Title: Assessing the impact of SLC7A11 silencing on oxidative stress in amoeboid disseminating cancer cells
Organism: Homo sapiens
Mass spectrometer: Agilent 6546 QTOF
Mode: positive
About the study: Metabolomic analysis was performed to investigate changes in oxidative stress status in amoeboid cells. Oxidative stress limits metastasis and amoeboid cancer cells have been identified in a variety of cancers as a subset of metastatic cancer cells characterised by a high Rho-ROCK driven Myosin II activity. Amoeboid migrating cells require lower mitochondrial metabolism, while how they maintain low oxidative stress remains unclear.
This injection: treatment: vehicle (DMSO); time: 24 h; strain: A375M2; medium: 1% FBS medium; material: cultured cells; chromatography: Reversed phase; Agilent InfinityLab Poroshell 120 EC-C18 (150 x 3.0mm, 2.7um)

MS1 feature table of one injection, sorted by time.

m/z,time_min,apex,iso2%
206.928,0.93,5.2e3,-
604.789,0.95,1.2e4,-
418.875,0.95,6.8e3,-
610.804,0.97,1.0e4,-
603.786,0.97,7.8e3,-
786.766,0.98,8.6e3,-
594.835,0.98,8.6e3,-
770.798,1.00,5.4e3,-
121.050,1.02,3.2e4,-
795.714,1.02,5.5e3,-
922.004,1.03,1.7e4,-
405.844,1.03,1.7e4,-
770.804,1.03,5.5e3,-
126.054,1.07,2.0e4,-
750.793,1.07,5.9e3,-
354.858,1.07,5.2e3,-
728.830,1.08,5.8e3,-
946.761,1.08,5.6e3,-
252.142,1.10,1.2e4,-
1308.631,1.10,5.9e3,-
1132.694,1.10,5.9e3,-
552.854,1.12,2.3e4,-
603.793,1.12,5.9e3,-
581.807,1.13,2.3e4,-
880.819,1.13,7.4e3,-
552.879,1.13,5.8e3,-
926.758,1.13,5.4e3,-
757.768,1.15,8.9e3,-
933.731,1.18,5.6e3,-
1109.693,1.20,8.3e3,-
103.955,1.22,5.7e3,-
353.936,1.22,5.6e3,-
880.821,1.23,9.8e3,-
354.937,1.23,5.4e3,-
528.895,1.25,2.7e4,-
1094.730,1.25,2.2e4,-
178.974,1.25,1.3e4,-
933.737,1.25,7.6e3,-
1276.706,1.27,1.6e4,-
1080.741,1.27,8.7e3,-
